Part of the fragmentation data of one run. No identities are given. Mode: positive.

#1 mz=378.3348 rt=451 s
**very strong** 89.060
**strong** 133.088; 195.126
**medium** 85.102; 71.087; 177.116; 145.103
**weak** 151.098; 159.118; 109.102; 147.120; 107.070; 230.159; 105.069; 121.103; 134.091; 90.064; 127.147; 95.084; 157.103; 355.217; 199.148; 83.087; 117.071; 143.088; 131.087

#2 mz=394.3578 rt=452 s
**very strong** 133.088; 89.060; 195.126
**medium** 85.102; 177.115; 151.099; 377.330; 230.156; 71.085; 147.041; 249.049
**weak** 160.050; 157.102; 107.073; 207.017; 207.056; 252.174; 337.103; 196.129; 121.102; 90.063; 293.072; 145.104; 159.121; 161.046; 134.091; 251.085; 248.037; 277.099; 181.004; 103.040; 139.055

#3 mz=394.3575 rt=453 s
**very strong** 89.060; 133.088
**strong** 195.125
**medium** 151.099; 85.100; 230.159; 159.120; 177.115; 107.072; 377.331; 249.046
**weak** 196.128; 71.086; 127.149; 83.085; 143.087; 148.039; 157.103; 183.214; 134.092; 251.083; 391.759; 111.119; 109.102; 121.102; 81.070; 145.107; 225.069; 95.087; 126.044; 338.221; 79.053; 131.089; 199.153

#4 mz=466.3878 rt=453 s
**very strong** 133.088; 89.061
**strong** 177.115
**medium** 85.101; 71.085; 283.179
**weak** 195.128; 399.334; 134.089; 90.064; 239.154; 113.133; 431.254; 183.213; 111.117; 97.102; 117.093; 178.120; 387.222; 151.099; 274.185; 107.071; 147.122; 135.121; 432.254; 69.070; 91.071; 99.117; 83.087; 87.044; 213.170; 451.328; 119.087; 221.142; 163.078; 333.194

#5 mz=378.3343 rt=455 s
**very strong** 89.060
**strong** 133.088
**medium** 85.101; 195.128; 71.086; 177.116
**weak** 151.098; 107.071; 119.086; 352.288; 264.271; 293.274; 134.092; 90.064; 95.087; 322.275; 79.054; 124.078; 145.104; 306.280

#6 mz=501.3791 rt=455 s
**very strong** 501.379
**weak** 443.339; 337.211; 499.369; 459.307; 393.238; 444.339; 319.197; 274.183; 319.138; 156.038

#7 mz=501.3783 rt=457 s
**very strong** 501.378
**weak** 443.338; 499.361; 444.345; 275.114; 337.208; 274.185

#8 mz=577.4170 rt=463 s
**very strong** 575.418
**medium** 397.351
**weak** 398.354; 577.425; 399.358

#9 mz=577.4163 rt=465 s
**very strong** 575.417
**medium** 397.350
**weak** 577.423; 398.354; 337.108; 261.114; 415.361

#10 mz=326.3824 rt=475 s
**very strong** 326.382
**medium** 186.224
**weak** 184.207; 187.227; 95.087

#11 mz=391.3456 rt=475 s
**very strong** 159.119; 145.103
**strong** 147.118; 133.102
**medium** 173.135; 109.102; 81.071; 95.087; 119.086; 105.071; 157.104; 131.087; 161.134; 149.137; 121.103; 107.088; 199.152; 143.087; 213.168; 93.070; 123.118; 185.135; 89.059; 117.070; 135.118; 137.133
**weak** 91.055; 227.181; 83.086; 175.151; 97.102; 151.152; 255.216; 241.197; 163.155; 201.168

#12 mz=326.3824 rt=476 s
**very strong** 326.382
**medium** 186.223
**weak** 95.087; 137.136

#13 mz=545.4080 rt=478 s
**very strong** 545.407
**weak** 337.108; 338.114; 543.381; 542.382; 133.087; 543.336; 233.081

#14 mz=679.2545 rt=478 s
**very strong** 365.139
**strong** 337.108; 677.485
**medium** 366.143; 338.112
**weak** 184.075; 367.142; 133.089; 333.279; 498.424; 537.490; 365.026; 289.257; 365.058; 89.061; 353.268; 201.116; 676.493; 125.062; 677.346; 411.361

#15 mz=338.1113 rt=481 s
**very strong** 338.111
**strong** 135.118; 93.070; 109.102; 81.071; 121.103; 95.086
**medium** 98.976; 107.085; 136.122; 149.132; 69.070; 97.100; 83.082; 97.065; 116.985; 177.009

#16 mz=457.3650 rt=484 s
**very strong** 455.355
**strong** 421.349
**medium** 437.344
**weak** 422.353; 439.359; 438.350; 403.338; 440.364; 175.151; 193.161; 187.150; 215.145; 121.102; 419.333; 133.104; 95.087; 423.354; 189.165; 123.117; 137.134; 173.134; 161.134; 233.193; 135.118; 283.207; 147.117; 217.159; 455.259; 404.347; 149.135; 203.182; 109.105; 420.339; 299.242; 176.155; 301.253

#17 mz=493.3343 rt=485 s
**very strong** 493.333
**medium** 363.176; 307.111; 449.305
**weak** 491.332; 450.308; 364.177; 439.198; 251.050; 419.239; 89.059; 441.220; 490.385; 420.243; 468.320; 308.115; 385.150; 135.117; 365.192; 85.101; 211.097; 133.086; 429.331; 457.338

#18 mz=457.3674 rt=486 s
**very strong** 455.355
**strong** 421.349
**medium** 437.346; 439.362; 422.353
**weak** 133.103; 403.339; 438.350; 109.102; 163.113; 149.134; 215.145; 159.118; 337.208; 149.063; 191.183; 187.149; 217.160; 193.160; 121.065; 419.329; 135.119; 203.148; 440.361; 338.209; 161.135; 119.085; 233.194; 369.313; 107.086; 135.082; 404.348; 233.154; 189.168; 355.205; 137.131

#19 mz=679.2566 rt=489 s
**very strong** 365.140
**strong** 337.108
**medium** 366.142; 514.416
**weak** 338.111; 677.479; 184.077; 515.415; 176.093; 496.405; 367.145; 158.083; 676.459; 537.493; 215.132; 497.405; 243.101; 513.445; 337.043; 201.116; 133.089; 151.112; 414.235

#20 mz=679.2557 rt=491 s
**very strong** 365.139
**strong** 337.108
**medium** 366.143; 338.114
**weak** 184.074; 677.488; 677.448; 367.142; 350.308; 537.492; 514.430; 215.132; 513.437

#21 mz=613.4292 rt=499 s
**very strong** 613.433
**weak** 611.413; 317.177; 610.421; 610.380; 609.926; 337.110; 611.336

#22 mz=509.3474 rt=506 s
**very strong** 509.345
**medium** 507.360; 197.080; 507.336
**weak** 239.241; 465.339; 506.354; 253.107; 109.098; 493.339; 121.102; 257.250; 275.261; 95.085; 314.285; 151.152; 313.274

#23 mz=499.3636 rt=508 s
**very strong** 499.364
**medium** 497.381
**weak** 496.360; 457.334; 215.133

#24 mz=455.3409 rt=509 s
**very strong** 455.338
**medium** 437.343; 438.350; 453.336
**weak** 123.118; 203.180; 121.104; 135.118; 145.102; 149.133; 133.102; 189.164; 183.101; 149.060

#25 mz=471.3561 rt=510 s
**very strong** 469.365
**strong** 135.120; 161.136; 453.341; 179.110
**medium** 205.125; 425.350; 121.102; 109.103; 191.178; 136.082; 149.131

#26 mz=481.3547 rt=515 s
**very strong** 481.354
**weak** 479.346; 337.109; 478.340; 125.097

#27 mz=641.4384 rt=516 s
**very strong** 641.439
**medium** 325.201
**weak** 305.160; 639.440; 337.107; 227.130; 638.412; 175.134; 117.091; 638.554; 283.263; 397.220; 123.115; 283.863; 95.087; 157.109

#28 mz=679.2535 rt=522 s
**very strong** 365.138
**strong** 337.106
**medium** 366.142; 338.109
**weak** 367.145; 537.489; 677.452; 184.074; 676.475; 199.132; 133.088

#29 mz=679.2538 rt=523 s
**very strong** 365.138
**strong** 337.107
**medium** 366.141
**weak** 338.111; 367.145; 537.489; 677.449; 339.114; 199.136; 243.103; 538.486; 539.497; 184.075

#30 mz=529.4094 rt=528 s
**very strong** 529.409
**weak** 527.384; 510.412; 199.135

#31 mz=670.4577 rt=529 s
**very strong** 670.460
**weak** 667.510; 668.526; 667.449; 186.124; 280.266; 667.384; 668.467; 117.092; 505.331; 389.254; 262.257; 311.294; 298.277; 668.434; 650.617; 331.213; 284.268; 281.269; 621.428; 365.141; 233.179

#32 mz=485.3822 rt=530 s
**very strong** 485.384
**weak** 466.401; 483.346; 483.383

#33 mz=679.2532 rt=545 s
**very strong** 365.138
**strong** 337.107
**medium** 366.142
**weak** 338.110; 537.489; 677.469; 367.146; 99.082; 175.137; 339.109; 676.462; 115.077; 538.494; 87.043; 108.085; 677.398

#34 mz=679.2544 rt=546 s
**very strong** 365.139
**strong** 337.107
**medium** 366.142
**weak** 338.110; 677.458; 537.489; 367.142; 538.513; 175.134; 339.112; 117.092; 676.448; 676.492; 227.132; 539.520

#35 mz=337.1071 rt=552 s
**very strong** 337.107
**strong** 83.086; 135.118; 97.101; 100.076; 149.133; 95.085; 111.118; 114.092
**medium** 303.308; 109.102; 128.108; 69.070; 111.082; 97.065; 121.101; 93.069; 125.098; 107.086; 321.318; 86.060; 153.129; 139.114; 81.070; 123.117; 163.149; 142.124; 296.332; 177.166; 184.172; 85.101; 156.138
**weak** 79.055; 254.253; 212.202; 71.086

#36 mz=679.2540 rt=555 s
**very strong** 365.138
**strong** 337.107
**medium** 366.141
**weak** 538.522; 338.111; 677.469; 537.493; 367.147; 184.075; 539.528; 365.068; 677.562; 539.485; 243.098

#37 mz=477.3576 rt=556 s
**very strong** 477.357
**weak** 362.193; 305.134; 474.347

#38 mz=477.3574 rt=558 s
**very strong** 477.358
**strong** 362.198
**medium** 306.135; 361.192
**weak** 363.200; 305.133; 418.254; 419.263; 250.070

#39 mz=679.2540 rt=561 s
**very strong** 365.138
**strong** 337.107
**medium** 366.141
**weak** 338.110; 184.075; 538.520; 537.489; 677.479; 367.146; 539.526; 677.564

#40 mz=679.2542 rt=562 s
**very strong** 365.138
**strong** 337.107
**medium** 366.141
**weak** 338.110; 184.075; 538.522; 537.491; 677.455; 367.141; 185.081; 539.519

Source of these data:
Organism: Homo sapiens
Mass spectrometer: maXis
Preparation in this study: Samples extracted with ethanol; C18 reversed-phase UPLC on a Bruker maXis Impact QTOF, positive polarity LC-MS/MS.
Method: C18 RP-UPLC maXis Impact positive mode
Material: feces
Clinical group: healthy late preterm infant
Tags: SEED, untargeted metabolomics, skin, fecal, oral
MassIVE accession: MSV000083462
